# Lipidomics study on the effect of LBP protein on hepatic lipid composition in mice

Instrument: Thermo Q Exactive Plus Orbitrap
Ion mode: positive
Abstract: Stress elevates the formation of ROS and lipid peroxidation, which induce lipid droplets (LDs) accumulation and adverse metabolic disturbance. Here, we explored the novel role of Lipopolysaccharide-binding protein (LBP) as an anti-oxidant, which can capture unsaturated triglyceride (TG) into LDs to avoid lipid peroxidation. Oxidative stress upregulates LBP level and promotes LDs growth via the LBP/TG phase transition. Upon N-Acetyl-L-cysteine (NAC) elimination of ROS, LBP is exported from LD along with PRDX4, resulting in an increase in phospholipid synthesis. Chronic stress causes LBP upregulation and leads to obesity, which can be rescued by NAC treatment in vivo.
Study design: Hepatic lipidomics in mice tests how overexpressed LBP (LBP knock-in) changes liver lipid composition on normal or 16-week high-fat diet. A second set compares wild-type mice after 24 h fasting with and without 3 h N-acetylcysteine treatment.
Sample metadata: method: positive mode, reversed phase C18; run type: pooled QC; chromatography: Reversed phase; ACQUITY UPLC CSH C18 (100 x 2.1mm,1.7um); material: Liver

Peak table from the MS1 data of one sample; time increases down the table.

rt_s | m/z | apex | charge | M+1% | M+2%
575 | 663.452 | 1.4e6 | - | - | -
576 | 1484.102 | 9.9e6 | 1 | 68 | 33
576 | 1544.160 | 7.5e6 | 1 | 92 | -
576 | 734.933 | 3.4e6 | - | - | -
577 | 1465.166 | 1.1e7 | 1 | 95 | 47
577 | 1526.112 | 3.7e6 | 1 | 76 | 51
578 | 776.557 | 1.1e7 | 1 | 40 | -
578 | 606.509 | 8.5e6 | 1 | 52 | -
578 | 794.559 | 6.1e6 | - | - | -
579 | 658.540 | 8.3e6 | 1 | 53 | -
579 | 822.597 | 7.5e6 | 1 | 44 | -
579 | 1594.174 | 7.5e6 | 1 | 132 | -
579 | 1491.184 | 5.4e6 | - | - | -
579 | 1510.118 | 3.1e6 | 1 | 95 | -
579 | 620.524 | 2.9e6 | - | - | -
580 | 820.583 | 1.3e7 | 1 | 49 | -
580 | 798.599 | 1.2e7 | 1 | 57 | -
580 | 1518.142 | 4.4e6 | 1 | 78 | -
580 | 1542.139 | 2.9e6 | 1 | 100 | -
581 | 708.555 | 7.3e6 | 1 | 59 | -
584 | 732.555 | 8.0e6 | - | - | -
584 | 700.527 | 6.3e6 | - | - | -
585 | 730.537 | 1.3e7 | 1 | 53 | -
586 | 811.012 | 2.9e6 | - | - | -
586 | 757.620 | 2.4e6 | - | - | -
587 | 1552.129 | 1.4e7 | 1 | 104 | -
587 | 202.903 | 1.1e7 | - | - | -
588 | 1646.205 | 6.8e6 | 1 | 105 | 61
588 | 930.604 | 3.3e6 | - | - | -
590 | 651.534 | 1.4e7 | 1 | 60 | -
591 | 818.566 | 1.2e7 | 1 | 58 | -
591 | 1628.161 | 5.2e6 | 1 | 49 | 45
591 | 783.636 | 3.5e6 | 1 | 60 | -
592 | 708.555 | 1.0e7 | 1 | 38 | -
592 | 814.533 | 4.1e6 | 1 | 49 | -
592 | 893.673 | 3.0e6 | 1 | 70 | -
592 | 264.268 | 2.0e6 | - | - | -
593 | 848.614 | 7.2e6 | - | - | -
593 | 605.549 | 3.2e6 | - | - | -
593 | 874.780 | 2.8e6 | - | - | -
594 | 806.568 | 1.4e7 | 1 | 54 | -
594 | 832.581 | 8.5e6 | 1 | 58 | -
594 | 764.521 | 5.7e6 | 1 | 56 | -
594 | 796.618 | 3.6e6 | - | - | -
594 | 766.534 | 3.4e6 | - | - | -
594 | 361.273 | 3.3e6 | - | - | -
594 | 716.521 | 2.6e6 | - | - | -
594 | 623.503 | 2.2e6 | - | - | -
594 | 633.528 | 1.8e6 | - | - | -
595 | 818.604 | 1.6e7 | 1 | 47 | -
595 | 738.543 | 4.5e6 | - | - | -
596 | 1546.175 | 1.1e7 | 1 | 117 | 52
596 | 750.543 | 1.0e7 | 1 | 33 | -
596 | 794.602 | 7.1e6 | 1 | 48 | -
596 | 768.590 | 1.7e6 | - | - | -
597 | 667.530 | 2.6e6 | - | - | -
598 | 787.467 | 2.9e6 | - | - | -
599 | 786.194 | 6.1e6 | 1 | 50 | -
599 | 692.521 | 4.4e6 | - | - | -
599 | 393.042 | 2.7e6 | 2 | 59 | -
599 | 311.257 | 2.6e6 | - | - | -
599 | 393.293 | 2.4e6 | - | - | -
599 | 574.489 | 1.5e6 | - | - | -
600 | 797.585 | 4.6e6 | 1 | 67 | -
600 | 1449.043 | 4.2e6 | 1 | 79 | -
600 | 723.511 | 2.3e6 | - | - | -
601 | 1342.924 | 7.4e6 | 1 | 84 | -
601 | 726.543 | 7.4e6 | - | - | -
601 | 736.541 | 2.6e6 | - | - | -
601 | 1545.165 | 2.5e6 | - | - | -
601 | 780.552 | 2.1e6 | - | - | -
601 | 815.622 | 1.4e6 | - | - | -
603 | 750.558 | 1.4e7 | 1 | 52 | -
603 | 776.559 | 4.3e6 | - | - | -
603 | 757.557 | 1.9e6 | - | - | -
604 | 1504.129 | 1.3e7 | 1 | 98 | 58
604 | 876.593 | 6.1e6 | - | - | -
604 | 809.650 | 5.0e6 | - | - | -
604 | 577.518 | 4.7e6 | 1 | 54 | -
604 | 573.486 | 4.4e6 | - | - | -
605 | 738.542 | 8.7e6 | 1 | 52 | -
605 | 728.602 | 6.0e6 | - | - | -
605 | 708.554 | 5.8e6 | 1 | 48 | -
606 | 1486.082 | 1.3e7 | 1 | 106 | 42
606 | 1560.095 | 4.9e6 | 1 | 79 | -
607 | 1528.126 | 3.2e6 | 1 | 110 | 43
608 | 790.532 | 6.8e6 | 1 | 58 | -
608 | 1526.115 | 1.6e6 | - | - | -
609 | 820.619 | 1.6e7 | 1 | 57 | -
609 | 869.672 | 4.3e6 | 1 | 64 | -
609 | 384.270 | 2.9e6 | - | - | -
609 | 384.019 | 2.6e6 | - | - | -
609 | 1592.161 | 1.4e6 | - | - | -
610 | 768.170 | 2.7e6 | 1 | 48 | -
611 | 1562.111 | 1.5e7 | 1 | 86 | 47
611 | 796.619 | 1.2e7 | 1 | 44 | 12
611 | 862.631 | 6.6e6 | 1 | 65 | -
612 | 718.574 | 1.7e7 | 1 | 47 | -
612 | 263.236 | 1.6e6 | - | - | -
613 | 822.635 | 1.5e7 | 1 | 46 | -
613 | 682.540 | 5.7e6 | 1 | 58 | -
613 | 655.469 | 5.4e6 | 1 | 49 | -
613 | 662.572 | 5.4e6 | 1 | 47 | -
613 | 791.612 | 3.6e6 | - | - | -
613 | 1483.903 | 3.5e6 | - | - | -
613 | 771.635 | 3.4e6 | - | - | -
613 | 1256.001 | 1.4e6 | - | - | -
614 | 1604.161 | 7.2e6 | 1 | 77 | 47
614 | 772.582 | 7.1e6 | 1 | 65 | -
614 | 209.150 | 3.5e6 | - | - | -
614 | 610.531 | 2.8e6 | - | - | -
614 | 209.156 | 1.8e6 | - | - | -
614 | 209.402 | 1.5e6 | - | - | -
615 | 301.222 | 4.5e6 | - | - | -
615 | 646.539 | 3.0e6 | - | - | -
616 | 1580.159 | 1.5e7 | 1 | 116 | 70
616 | 203.150 | 8.2e6 | 2 | 16 | -
616 | 1456.886 | 6.6e6 | 1 | 76 | 37
616 | 203.156 | 5.1e6 | - | - | -
616 | 203.401 | 4.2e6 | - | - | -
616 | 1649.227 | 2.1e6 | - | - | -
616 | 777.646 | 2.0e6 | - | - | -
616 | 1542.134 | 1.9e6 | 1 | 85 | -
617 | 1624.219 | 5.9e6 | 1 | 89 | 45
617 | 203.407 | 2.6e6 | - | - | -
617 | 1598.204 | 2.0e6 | 1 | 113 | -
617 | 731.605 | 1.6e6 | - | - | -
618 | 1556.158 | 1.2e7 | 1 | 78 | 44
619 | 1518.143 | 3.8e6 | 1 | 79 | -
619 | 1530.144 | 3.3e6 | 1 | 99 | -
619 | 1544.098 | 3.0e6 | 1 | 119 | -
619 | 1504.127 | 1.6e6 | - | - | -
620 | 1520.098 | 1.4e7 | 1 | 91 | 53
620 | 594.581 | 4.3e6 | - | - | -
620 | 301.231 | 2.9e6 | - | - | -
620 | 802.576 | 1.8e6 | - | - | -
620 | 744.918 | 1.8e6 | - | - | -
621 | 1496.101 | 7.0e6 | 1 | 80 | 41
621 | 1568.157 | 4.0e6 | 1 | 76 | -
621 | 845.673 | 2.6e6 | - | - | -
621 | 1464.133 | 2.2e6 | 1 | 78 | -
621 | 1510.077 | 1.3e6 | - | - | -
622 | 797.653 | 1.3e7 | 1 | 47 | -
622 | 766.535 | 7.2e6 | 1 | 47 | -
622 | 872.768 | 4.8e6 | - | - | -
622 | 1550.114 | 3.7e6 | 1 | 103 | 63
622 | 848.768 | 3.5e6 | - | - | -
622 | 898.783 | 2.9e6 | 1 | 80 | -
622 | 901.802 | 2.3e6 | - | - | -
622 | 896.767 | 2.2e6 | - | - | -
622 | 591.497 | 1.7e6 | - | - | -
622 | 206.151 | 1.7e6 | - | - | -
622 | 831.655 | 1.5e6 | - | - | -
622 | 573.485 | 1.2e6 | - | - | -
623 | 609.528 | 1.3e7 | - | - | -
623 | 850.630 | 5.7e6 | 1 | 74 | -
623 | 726.542 | 3.2e6 | - | - | -
623 | 829.677 | 2.9e6 | - | - | -
623 | 520.508 | 1.2e6 | - | - | -
624 | 771.636 | 3.3e6 | - | - | -
624 | 613.480 | 2.7e6 | 1 | 45 | -
625 | 764.571 | 3.5e6 | 1 | 60 | -
625 | 623.503 | 2.9e6 | - | - | -
625 | 584.559 | 2.6e6 | - | - | -
625 | 335.257 | 2.4e6 | - | - | -
625 | 632.525 | 2.3e6 | 1 | 40 | -
625 | 750.555 | 1.7e6 | - | - | -
625 | 757.554 | 1.1e6 | - | - | -
626 | 663.453 | 1.6e7 | 1 | 45 | 14
626 | 679.469 | 1.3e7 | 1 | 58 | 24
626 | 672.555 | 6.2e6 | 1 | 46 | -
626 | 768.582 | 4.8e6 | - | - | -
626 | 624.506 | 2.4e6 | - | - | -
626 | 742.571 | 1.4e6 | - | - | -
626 | 741.525 | 1.1e6 | - | - | -
627 | 311.236 | 4.8e6 | 1 | 31 | -
627 | 293.225 | 1.8e6 | - | - | -
627 | 846.596 | 1.7e6 | - | - | -
627 | 836.541 | 1.4e6 | - | - | -
628 | 643.528 | 1.2e7 | 1 | 47 | -
628 | 596.524 | 9.4e6 | 1 | 45 | -
628 | 689.583 | 2.1e6 | - | - | -
628 | 756.551 | 1.4e6 | - | - | -
628 | 1527.119 | 1.3e6 | - | - | -
628 | 574.516 | 1.3e6 | - | - | -
628 | 601.480 | 1.3e6 | - | - | -
629 | 534.523 | 9.3e6 | 1 | 40 | -
629 | 649.519 | 4.2e6 | 1 | 58 | -
629 | 818.601 | 3.8e6 | 1 | 60 | -
629 | 820.582 | 3.6e6 | - | - | -
629 | 765.524 | 2.8e6 | - | - | -
629 | 363.288 | 2.5e6 | - | - | -
629 | 625.518 | 2.2e6 | - | - | -
629 | 740.521 | 2.2e6 | - | - | -
629 | 595.585 | 1.5e6 | - | - | -
629 | 283.205 | 1.3e6 | - | - | -
629 | 780.548 | 1.2e6 | - | - | -
630 | 705.484 | 1.5e7 | 1 | 43 | 18
630 | 822.635 | 1.3e7 | 1 | 57 | -
630 | 385.273 | 1.0e7 | 1 | 29 | -
